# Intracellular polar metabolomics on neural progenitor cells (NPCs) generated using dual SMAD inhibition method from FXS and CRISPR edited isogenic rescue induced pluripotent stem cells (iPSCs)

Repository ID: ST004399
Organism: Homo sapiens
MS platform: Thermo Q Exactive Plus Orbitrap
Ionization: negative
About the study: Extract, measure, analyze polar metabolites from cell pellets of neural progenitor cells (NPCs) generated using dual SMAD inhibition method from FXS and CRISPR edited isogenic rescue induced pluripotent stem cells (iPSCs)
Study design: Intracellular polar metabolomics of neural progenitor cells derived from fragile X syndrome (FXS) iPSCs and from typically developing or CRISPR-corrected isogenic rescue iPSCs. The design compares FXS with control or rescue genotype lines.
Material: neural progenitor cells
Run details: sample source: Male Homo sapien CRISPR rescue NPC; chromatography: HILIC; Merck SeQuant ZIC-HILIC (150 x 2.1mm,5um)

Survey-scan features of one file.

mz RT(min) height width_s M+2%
136.005 5.67 1.1e5 13 -
80.964 5.70 7.6e5 21 -
237.051 5.70 3.1e5 7 -
155.035 5.70 1.6e5 7 -
144.065 5.70 1.1e5 6 -
237.061 5.70 3.4e5 2 -
189.003 5.72 3.3e5 106 -
446.128 5.72 3.2e5 12 -
123.901 5.72 1.8e5 16 -
101.023 5.74 9.9e5 27 -
113.023 5.74 9.6e5 31 -
411.108 5.74 8.2e5 11 -
128.932 5.74 1.6e5 70 -
95.012 5.74 1.3e5 91 -
297.244 5.74 1.3e5 40 -
260.077 5.74 1.1e5 13 -
139.039 5.74 1.0e5 13 -
269.212 5.75 8.5e4 8 -
427.103 5.77 7.3e5 26 -
140.045 5.77 2.3e5 6 -
98.035 5.77 2.0e5 6 -
146.054 5.77 2.0e5 11 -
115.050 5.77 1.7e5 6 -
204.087 5.77 1.4e5 8 -
174.022 5.77 1.3e5 27 -
99.044 5.77 1.3e5 14 -
212.057 5.77 1.2e5 6 -
161.008 5.77 1.2e5 11 -
74.991 5.77 1.0e5 10 -
241.091 5.77 8.8e4 8 -
111.044 5.77 8.5e4 9 -
246.099 5.77 8.4e4 6 -
129.018 5.79 9.6e5 14 -
428.134 5.79 2.2e5 11 -
425.172 5.79 1.5e5 7 -
164.071 5.79 1.3e5 34 -
96.968 5.79 1.1e5 11 -
179.034 5.79 8.2e4 10 -
203.082 5.81 8.0e5 16 -
120.065 5.81 4.9e5 44 -
208.028 5.81 1.9e5 14 -
447.130 5.81 1.3e5 12 -
315.069 5.81 1.1e5 10 -
142.998 5.84 7.6e5 37 -
302.052 5.84 3.3e5 8 -
136.039 5.84 8.5e4 10 -
144.029 5.86 9.8e5 14 -
187.072 5.86 5.4e5 13 -
336.057 5.86 1.9e5 9 -
121.028 5.86 1.7e5 10 -
212.075 5.86 1.6e5 107 -
135.011 5.86 1.0e5 7 -
441.166 5.86 1.0e5 13 -
126.018 5.88 5.9e5 14 -
120.995 5.88 3.1e5 40 -
94.976 5.88 1.4e5 10 -
109.028 5.88 1.2e5 14 -
302.001 5.88 8.6e4 9 -
176.001 5.91 5.1e5 13 -
567.012 5.91 2.3e5 10 18
189.077 5.93 9.6e5 6 -
144.056 5.93 9.5e5 6 -
146.035 5.93 9.4e5 6 -
173.046 5.93 9.3e5 6 -
99.019 5.93 9.1e5 9 -
125.034 5.93 9.0e5 6 -
86.023 5.93 8.8e5 6 -
177.077 5.93 8.6e5 6 -
160.051 5.93 8.6e5 6 -
187.062 5.93 8.6e5 6 -
213.089 5.93 8.4e5 6 -
173.082 5.93 8.4e5 6 -
108.038 5.93 8.4e5 6 -
202.073 5.93 8.1e5 6 -
119.024 5.93 8.0e5 6 -
158.046 5.93 7.5e5 6 -
116.024 5.93 7.5e5 6 -
114.018 5.93 7.2e5 7 -
94.003 5.93 7.2e5 6 -
138.066 5.93 7.2e5 7 -
184.062 5.93 7.1e5 6 -
190.073 5.93 7.1e5 6 -
216.088 5.93 7.1e5 6 -
96.055 5.93 6.8e5 6 -
135.030 5.93 6.6e5 6 -
150.030 5.93 6.5e5 6 -
210.078 5.93 6.4e5 6 -
164.046 5.93 6.2e5 6 -
108.055 5.93 6.1e5 6 -
200.094 5.93 5.8e5 6 -
97.039 5.93 5.8e5 6 -
152.045 5.93 5.8e5 6 -
185.082 5.93 5.7e5 6 -
134.071 5.93 5.7e5 6 -
183.067 5.93 5.7e5 6 -
201.078 5.93 5.6e5 6 -
160.062 5.93 5.6e5 6 -
196.062 5.93 5.5e5 6 -
214.073 5.93 5.4e5 6 -
123.019 5.93 5.4e5 6 -
120.019 5.93 5.4e5 6 -
188.057 5.93 5.3e5 6 -
225.089 5.93 5.3e5 4 -
135.055 5.93 5.3e5 7 -
119.060 5.93 5.1e5 6 -
156.056 5.93 4.8e5 6 -
191.057 5.93 4.8e5 6 -
111.055 5.93 4.7e5 9 -
151.050 5.93 4.6e5 6 -
138.030 5.93 4.5e5 6 -
166.061 5.93 4.4e5 6 -
139.050 5.93 4.3e5 9 -
203.093 5.93 4.3e5 6 -
174.066 5.93 4.2e5 6 -
96.008 5.93 4.2e5 9 -
89.013 5.93 4.2e5 6 -
164.082 5.93 4.2e5 6 -
135.066 5.93 4.1e5 6 -
158.035 5.93 4.1e5 6 -
228.089 5.93 4.0e5 6 -
158.071 5.93 4.0e5 6 -
212.094 5.93 3.9e5 6 -
169.051 5.93 3.9e5 6 -
178.061 5.93 3.9e5 6 -
211.073 5.93 3.8e5 6 -
165.077 5.93 3.8e5 6 -
155.035 5.93 3.8e5 6 -
162.078 5.93 3.7e5 6 -
200.057 5.93 3.7e5 6 -
205.073 5.93 3.7e5 6 -
191.093 5.93 3.6e5 6 -
176.057 5.93 3.5e5 9 -
135.019 5.93 3.5e5 6 -
243.100 5.93 3.3e5 3 -
113.034 5.93 3.3e5 6 -
127.050 5.93 3.3e5 10 -
199.073 5.93 3.1e5 6 -
193.072 5.93 3.1e5 18 -
229.084 5.93 3.0e5 3 -
162.030 5.93 3.0e5 6 -
204.089 5.93 3.0e5 6 -
203.057 5.93 2.9e5 6 -
185.046 5.93 2.9e5 6 -
176.082 5.93 2.9e5 6 -
142.040 5.93 2.8e5 6 -
176.046 5.93 2.8e5 6 -
182.046 5.93 2.8e5 6 -
170.046 5.93 2.6e5 6 -
115.029 5.93 2.6e5 6 -
226.073 5.93 2.6e5 4 -
199.062 5.93 2.5e5 7 -
151.061 5.93 2.5e5 6 -
177.041 5.93 2.4e5 6 -
241.084 5.93 2.4e5 5 -
188.093 5.93 2.3e5 7 -
239.104 5.93 2.3e5 6 -
201.089 5.93 2.3e5 6 -
230.104 5.93 2.2e5 7 -
223.073 5.93 2.2e5 3 -
255.100 5.93 2.2e5 7 -
149.035 5.93 2.2e5 6 -
172.051 5.93 2.2e5 4 -
227.104 5.93 2.1e5 4 -
251.105 5.93 2.1e5 3 -
100.003 5.93 2.0e5 6 -
244.084 5.93 2.0e5 3 -
242.104 5.93 2.0e5 4 -
212.057 5.93 2.0e5 6 -
153.030 5.93 1.9e5 14 -
167.057 5.93 1.9e5 41 -
257.116 5.93 1.8e5 4 -
137.071 5.93 1.8e5 6 -
230.068 5.93 1.8e5 7 -
227.068 5.93 1.8e5 3 -
215.093 5.93 1.8e5 7 -
189.089 5.93 1.8e5 6 -
224.094 5.93 1.7e5 7 -
141.066 5.93 1.7e5 11 -
187.098 5.93 1.7e5 10 -
213.078 5.93 1.6e5 6 -
155.045 5.93 1.5e5 9 -
222.078 5.93 1.5e5 3 -
96.044 5.93 1.5e5 7 -
162.041 5.93 1.4e5 17 -
267.100 5.93 1.4e5 7 -
266.116 5.93 1.3e5 4 -
181.071 5.93 1.3e5 7 -
165.066 5.93 1.3e5 18 -
144.066 5.93 1.3e5 97 -
239.068 5.93 1.3e5 4 -
181.051 5.93 1.2e5 7 -
231.100 5.93 1.2e5 4 -
258.100 5.93 1.1e5 3 -
269.116 5.93 1.1e5 10 -
178.072 5.93 1.1e5 10 -
278.116 5.93 1.1e5 6 -
257.079 5.93 1.1e5 4 -
282.111 5.93 1.1e5 4 -
231.088 5.93 1.0e5 4 -
226.084 5.93 1.0e5 4 -
256.084 5.93 1.0e5 6 -
264.100 5.93 9.8e4 7 -
221.067 5.93 9.6e4 6 -
254.105 5.93 9.5e4 6 -
290.116 5.93 9.5e4 4 -
153.066 5.93 9.4e4 7 -
241.120 5.93 9.4e4 6 -
253.121 5.93 9.4e4 6 -
238.073 5.93 9.2e4 4 -
268.095 5.93 9.1e4 6 -
152.034 5.93 9.0e4 27 -
259.095 5.93 8.9e4 6 -
227.093 5.93 8.8e4 6 -
256.094 5.93 8.8e4 16 -
215.056 5.93 8.7e4 10 -
236.094 5.93 8.7e4 4 -
241.072 5.93 8.3e4 4 -
221.104 5.93 8.1e4 4 -
320.062 5.96 5.8e5 19 -
93.045 5.96 2.4e5 14 -
352.064 5.96 2.3e5 19 -
173.056 5.96 1.4e5 17 -
94.982 5.96 1.4e5 9 -
114.935 5.96 1.2e5 53 -
406.127 5.96 1.6e5 11 -
124.990 5.98 8.0e5 14 -
119.034 5.98 7.1e5 19 -
104.034 5.98 4.1e5 17 -
84.044 5.98 4.1e5 16 -
339.076 5.98 2.0e5 14 -
70.028 6.00 1.4e5 19 -
147.042 6.00 1.2e5 14 -
157.086 6.00 8.6e4 10 -
320.011 6.01 3.8e5 13 -
80.964 6.03 7.0e5 52 -
397.989 6.03 3.3e5 13 10
203.067 6.03 3.0e5 14 -
167.034 6.03 2.3e5 20 -
94.976 6.03 1.6e5 7 -
94.976 6.03 1.2e5 13 -
267.066 6.03 1.2e5 83 -
91.029 6.07 9.6e5 7 -
194.905 6.07 3.8e5 80 -
94.983 6.07 1.3e5 6 -
199.073 6.07 9.5e4 9 -
136.039 6.07 8.7e4 10 -
242.078 6.08 1.7e5 13 -
99.007 6.10 7.0e5 23 -
135.029 6.10 1.8e5 9 -
166.050 6.10 1.1e5 89 -
177.041 6.10 1.0e5 6 -
102.018 6.10 8.9e4 22 -
143.070 6.10 8.2e4 10 -
178.061 6.12 1.1e5 9 -
134.972 6.12 1.0e5 43 -
203.057 6.12 8.9e4 7 -
111.008 6.15 7.0e5 26 -
161.008 6.15 3.3e5 16 -
120.019 6.15 1.8e5 9 -
97.003 6.15 1.3e5 7 -
151.061 6.15 1.2e5 9 -
199.062 6.15 1.0e5 9 -
185.111 6.15 1.0e5 89 -
135.019 6.15 1.0e5 9 -
98.035 6.15 1.0e5 9 -
194.939 6.17 2.5e5 46 -
282.962 6.17 1.2e5 10 -
360.939 6.17 8.9e4 11 16
108.995 6.19 9.3e5 14 -
157.024 6.19 4.6e5 13 -
116.927 6.19 3.2e5 83 -
301.024 6.20 1.5e5 11 -
243.062 6.22 2.7e5 16 -
366.051 6.22 1.1e5 23 -
312.172 6.22 1.1e5 78 -
94.991 6.22 1.0e5 14 -
283.013 6.22 9.8e4 13 -
106.980 6.24 7.1e5 83 -
113.034 6.24 3.9e5 16 -
153.030 6.24 1.2e5 22 -
100.984 6.24 1.2e5 39 -
127.075 6.24 8.5e4 13 -
113.023 6.27 9.1e5 10 -
111.007 6.27 7.3e5 14 -
192.033 6.27 6.8e5 23 -
76.003 6.27 2.3e5 10 -
126.055 6.27 1.3e5 101 -
138.019 6.27 1.1e5 57 -
115.050 6.27 9.3e4 19 -
248.080 6.27 8.9e4 84 -
205.159 6.29 1.2e5 102 -
162.041 6.29 8.0e4 7 -
82.040 6.31 6.1e5 13 -
138.066 6.31 3.2e5 13 -
135.970 6.31 2.4e5 110 -
365.999 6.31 1.9e5 22 -
384.061 6.31 1.5e5 22 -
211.073 6.31 1.3e5 10 -
137.046 6.31 1.2e5 10 -
84.019 6.31 1.1e5 10 -
97.003 6.31 1.1e5 9 -
94.040 6.31 1.0e5 11 -
197.083 6.31 8.5e4 6 -
90.008 6.34 9.6e5 10 -
105.045 6.34 9.5e5 10 -
159.067 6.34 9.0e5 10 -
136.050 6.34 8.8e5 11 -
163.062 6.34 8.5e5 11 -
147.067 6.34 6.9e5 10 -
150.066 6.34 6.8e5 11 -
186.078 6.34 6.7e5 13 -
175.062 6.34 5.8e5 10 -
108.019 6.34 5.5e5 11 -
124.050 6.34 5.4e5 11 -
198.078 6.34 5.3e5 10 -
144.056 6.34 5.3e5 10 -
172.062 6.34 5.2e5 10 -
189.077 6.34 4.9e5 11 -
162.066 6.34 4.7e5 11 -
110.035 6.34 4.7e5 13 -
187.062 6.34 4.6e5 10 -
149.046 6.34 4.5e5 10 -
125.034 6.34 4.5e5 22 -
177.077 6.34 4.2e5 10 -
173.046 6.34 4.1e5 10 -
216.088 6.34 4.1e5 10 -
202.073 6.34 4.0e5 10 -
119.024 6.34 3.8e5 10 -
146.071 6.34 3.8e5 10 -
146.035 6.34 3.8e5 10 -
160.051 6.34 3.8e5 10 -
213.089 6.34 3.7e5 10 -
95.024 6.34 3.6e5 13 -
210.078 6.34 3.5e5 10 -
173.082 6.34 3.2e5 23 -
190.073 6.34 3.2e5 11 -
225.089 6.34 3.1e5 6 -
116.024 6.34 3.1e5 10 -
214.073 6.34 3.0e5 10 -
201.078 6.34 3.0e5 10 -
183.067 6.34 3.0e5 7 -
135.055 6.34 2.8e5 11 -
94.003 6.34 2.8e5 10 -
150.030 6.34 2.6e5 13 -
164.046 6.34 2.6e5 10 -
108.055 6.34 2.5e5 13 -
185.082 6.34 2.5e5 10 -
228.088 6.34 2.5e5 27 -
120.019 6.34 2.4e5 10 -
161.082 6.34 2.4e5 10 -
119.060 6.34 2.3e5 10 -
134.071 6.34 2.3e5 13 -
96.055 6.34 2.3e5 10 -
152.045 6.34 2.3e5 11 -
188.057 6.34 2.3e5 11 -
160.062 6.34 2.2e5 11 -
200.093 6.34 2.2e5 11 -
89.013 6.34 2.2e5 10 -
123.019 6.34 2.2e5 13 -
203.093 6.34 2.2e5 10 -
156.056 6.34 2.1e5 9 -
212.094 6.34 2.1e5 10 -
174.066 6.34 2.1e5 10 -
200.057 6.34 2.1e5 9 -
196.062 6.34 2.1e5 11 -
162.078 6.34 2.0e5 10 -
158.071 6.34 2.0e5 10 -
166.061 6.34 2.0e5 13 -
155.035 6.34 2.0e5 7 -
138.030 6.34 1.9e5 13 -
158.035 6.34 1.9e5 9 -
142.040 6.34 1.9e5 6 -
165.077 6.34 1.8e5 11 -
199.062 6.34 1.7e5 7 -
199.073 6.34 1.7e5 10 -
110.043 6.34 1.7e5 11 -
135.066 6.34 1.6e5 13 -
178.061 6.34 1.6e5 10 -
182.046 6.34 1.6e5 10 -
230.104 6.34 1.5e5 7 -
204.088 6.34 1.5e5 10 -
170.046 6.34 1.5e5 6 -
135.019 6.34 1.5e5 10 -
98.035 6.34 1.4e5 11 -
140.045 6.34 1.4e5 9 -
176.046 6.34 1.4e5 11 -
203.057 6.34 1.3e5 9 -
162.030 6.34 1.3e5 9 -
185.046 6.34 1.3e5 10 -
176.082 6.34 1.3e5 13 -
151.061 6.34 1.3e5 9 -
188.093 6.34 1.2e5 10 -
115.029 6.34 1.2e5 7 -
212.057 6.34 1.2e5 10 -
155.045 6.34 1.2e5 36 -
177.041 6.34 1.2e5 14 -
144.019 6.34 1.1e5 6 -
149.035 6.34 1.1e5 10 -
213.078 6.34 1.1e5 10 -
103.998 6.34 1.1e5 82 -
